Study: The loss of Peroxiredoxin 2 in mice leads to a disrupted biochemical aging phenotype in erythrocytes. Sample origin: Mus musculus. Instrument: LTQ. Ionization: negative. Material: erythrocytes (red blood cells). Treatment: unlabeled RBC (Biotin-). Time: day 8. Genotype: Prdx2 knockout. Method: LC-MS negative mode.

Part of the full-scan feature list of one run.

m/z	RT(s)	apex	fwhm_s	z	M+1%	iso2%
253.5	321	6.1e6	1	-	-	-
509.3	321	1.3e6	1	1	26	5
252.5	321	1.2e6	2	-	-	-
508.3	321	7.4e5	2	-	-	-
251.5	321	2.9e5	2	-	-	-
507.4	321	2.6e5	2	-	-	-
300.2	321	1.3e5	1	-	-	-
299.3	321	8.3e4	2	-	-	-
506.6	321	6.1e4	2	-	-	-
468.1	321	5.7e4	2	1	21	-
314.5	321	4.2e4	2	-	-	-
298.4	321	2.4e4	2	-	-	-
239.3	321	2.1e4	2	-	-	-
658.2	321	2.0e4	4	1	25	-
763.8	321	1.8e4	3	1	45	-
573.3	321	1.6e4	2	-	-	-
876.0	321	1.5e4	1	-	-	-
254.4	321	1.4e7	3	1	21	3
250.6	321	8.2e4	2	-	-	-
482.1	321	5.6e4	1	1	34	-
352.5	321	4.6e4	2	-	-	-
856.3	321	3.1e4	3	-	-	-
315.2	321	2.9e4	3	-	-	-
249.5	321	2.1e4	2	-	-	-
321.2	321	1.8e4	2	-	-	-
316.1	321	1.6e4	3	-	-	-
876.6	321	1.5e4	4	-	-	-
860.6	321	1.5e4	3	-	-	-
227.2	321	1.4e6	2	1	16	2
291.2	321	5.2e4	2	1	20	-
880.0	321	2.2e4	5	1	64	-
840.1	321	1.8e4	13	-	-	-
301.3	322	7.1e4	3	-	-	-
325.2	323	1.4e5	2	1	22	-
386.7	323	7.8e4	2	-	-	-
858.3	323	3.3e4	9	-	-	-
555.3	323	1.8e4	3	1	41	-
568.2	323	1.1e5	2	1	29	-
293.2	323	3.1e4	2	1	17	-
354.8	323	2.2e4	2	-	-	-
544.2	324	2.1e5	3	1	31	8
619.3	324	7.5e4	3	1	44	-
302.5	324	2.4e4	2	-	-	-
531.3	324	1.6e4	3	-	-	-
124.1	325	5.3e4	21	-	-	-
270.5	325	4.9e4	1	-	-	-
271.4	325	4.6e4	2	1	20	-
366.8	325	3.6e4	2	-	-	-
269.3	325	2.6e4	6	-	-	-
241.3	325	7.0e5	3	1	14	2
481.3	325	3.1e5	2	1	28	5
327.3	325	2.4e5	2	1	27	-
570.2	325	2.9e4	2	1	37	-
343.2	325	2.1e4	2	-	-	-
791.4	325	1.5e4	9	-	-	-
303.3	326	6.7e5	1	1	23	5
400.6	326	2.5e4	2	-	-	-
394.3	326	2.2e4	2	1	36	-
279.3	326	9.0e5	1	1	20	-
339.3	326	7.1e4	2	1	32	16
844.1	326	3.2e4	15	1	53	-
558.7	326	1.5e4	1	-	-	-
330.6	326	5.8e4	3	-	-	-
267.3	327	5.8e4	2	1	28	-
329.3	328	8.5e4	2	-	-	-
509.3	328	3.8e4	1	-	-	-
289.1	328	3.1e4	2	-	-	-
572.3	328	2.2e4	2	1	49	-
380.7	328	2.0e4	2	-	-	-
291.2	328	1.6e4	2	-	-	-
221.3	328	3.5e4	2	1	25	-
378.3	328	1.7e4	3	-	-	-
286.5	328	9.9e5	2	1	17	-
285.5	328	2.5e5	2	-	-	-
489.3	328	2.3e5	2	1	37	10
522.3	328	3.8e4	2	1	38	18
284.5	328	3.7e4	2	-	-	-
229.2	328	3.0e4	2	-	-	-
857.4	328	2.0e4	3	-	-	-
392.3	328	1.6e4	2	-	-	-
790.5	328	1.5e4	7	-	-	-
305.3	329	1.1e5	1	1	23	-
542.1	329	2.9e4	2	1	32	-
804.7	329	1.7e4	2	-	-	-
255.3	329	9.9e6	2	1	15	2
510.3	329	2.3e5	2	-	-	-
301.0	329	1.0e5	2	-	-	-
597.9	329	4.2e4	3	1	33	-
315.2	329	4.0e4	2	-	-	-
316.4	329	3.6e4	2	-	-	-
584.1	329	2.9e4	3	1	44	-
300.4	329	2.7e4	2	-	-	-
175.1	329	1.9e4	51	-	-	-
473.3	330	1.0e6	2	1	33	5
511.0	330	7.0e5	1	1	22	-
534.6	330	2.2e5	2	1	38	9
728.4	330	3.8e4	2	-	-	-
727.4	330	2.8e4	2	-	-	-
533.5	330	2.5e4	2	-	-	-
859.1	330	2.1e4	15	-	-	-
887.1	330	1.8e4	5	-	-	-
601.4	330	1.7e4	4	-	-	-
805.5	330	1.6e4	2	-	-	-
866.1	330	1.7e4	3	-	-	-
830.3	330	2.5e5	5	1	83	-
232.3	330	8.2e4	2	1	18	8
439.3	330	2.0e4	2	1	39	-
790.5	330	1.6e4	2	-	-	-
243.3	331	1.6e4	2	-	-	-
422.9	331	1.5e4	3	1	38	-
462.3	331	1.5e4	7	-	-	-
281.3	331	2.6e6	2	1	18	-
563.9	331	2.7e4	2	1	34	14
351.3	332	1.3e5	3	1	28	-
858.0	332	4.4e4	14	-	-	-
297.4	332	3.2e4	3	-	-	-
562.6	332	2.4e4	2	-	-	-
760.6	332	2.1e4	7	-	-	-
461.3	332	3.6e4	5	-	-	-
834.4	332	3.0e4	7	1	78	-
246.2	332	2.7e4	3	1	18	-
359.3	332	2.5e4	2	1	29	-
331.3	332	3.2e5	2	1	23	7
269.3	332	3.0e5	2	1	19	4
879.7	332	1.5e4	3	-	-	-
302.5	333	4.6e5	1	1	16	3
299.3	333	2.1e4	3	-	-	-
347.4	333	1.8e4	13	1	37	-
112.1	333	1.5e5	199	-	-	-
301.5	333	9.9e4	2	-	-	-
107.1	333	6.2e4	3	1	10	-
248.2	333	2.2e5	2	1	19	3
834.8	333	2.5e4	6	-	-	-
406.5	333	2.4e4	9	-	-	-
660.7	333	1.5e4	3	1	56	-
791.6	333	1.5e4	7	-	-	-
405.4	333	1.5e4	6	-	-	-
307.3	334	1.2e5	2	1	21	-
446.4	334	4.3e4	11	-	-	-
559.5	334	2.5e4	7	-	-	-
848.1	334	1.6e4	12	-	-	-
832.5	334	1.4e5	7	-	-	-
524.3	334	6.4e4	2	1	37	-
818.1	334	5.6e4	17	-	-	-
205.2	335	5.0e5	2	1	15	2
339.3	335	2.4e4	2	1	28	-
172.3	335	2.0e4	18	-	-	-
646.6	335	1.9e4	9	-	-	-
500.3	335	2.2e5	2	1	28	6
179.1	335	2.1e4	61	-	-	-
345.3	335	2.0e5	13	-	-	-
445.4	335	1.1e5	11	-	-	-
874.6	335	4.2e4	11	-	-	-
314.5	335	2.6e4	2	-	-	-
649.7	335	1.9e4	43	-	-	-
151.1	335	1.9e4	16	-	-	-
819.2	336	3.3e4	7	-	-	-
517.5	336	2.7e4	7	-	-	-
357.3	336	2.3e4	3	1	26	-
476.4	336	2.3e4	2	1	51	-
832.9	336	1.2e5	3	-	-	-
861.2	336	1.8e4	3	-	-	-
506.0	336	1.6e4	3	-	-	-
311.3	337	3.2e4	3	-	-	-
790.6	337	2.9e4	6	-	-	-
379.9	337	5.6e4	2	-	-	-
722.3	337	4.5e4	4	-	-	-
416.3	337	3.8e4	3	-	-	-
658.9	337	3.3e4	3	-	-	-
857.9	337	2.9e4	13	-	-	-
258.9	337	2.3e4	3	-	-	-
420.3	337	2.1e4	2	-	-	-
528.2	337	2.1e4	2	-	-	-
116.3	337	2.0e4	2	-	-	-
936.9	337	2.0e4	2	-	-	-
401.3	337	1.9e4	3	-	-	-
400.2	337	1.9e4	4	-	-	-
582.5	337	1.7e4	2	-	-	-
318.6	338	2.9e7	2	1	19	3
637.4	338	7.3e6	2	1	33	5
636.4	338	3.5e6	2	-	-	-
635.4	338	9.9e5	2	-	-	-
364.3	338	3.8e5	2	1	19	8
634.3	338	2.0e5	1	-	-	-
363.3	338	1.3e5	2	-	-	-
664.1	338	6.3e4	2	-	-	-
402.3	338	3.8e4	4	-	-	-
532.2	338	2.8e4	2	1	46	-
573.4	338	2.8e4	2	-	-	-
766.3	338	2.3e4	3	-	-	-
750.5	338	2.2e4	2	-	-	-
868.1	338	2.0e4	3	-	-	-
651.6	338	1.9e4	3	-	-	-
354.4	338	1.8e4	2	-	-	-
772.2	338	1.7e4	3	-	-	-
412.3	338	1.7e4	2	-	-	-
763.3	338	1.7e4	3	-	-	-
317.8	338	8.6e6	2	-	-	-
316.8	338	1.0e6	2	-	-	-
315.6	338	1.0e5	2	-	-	-
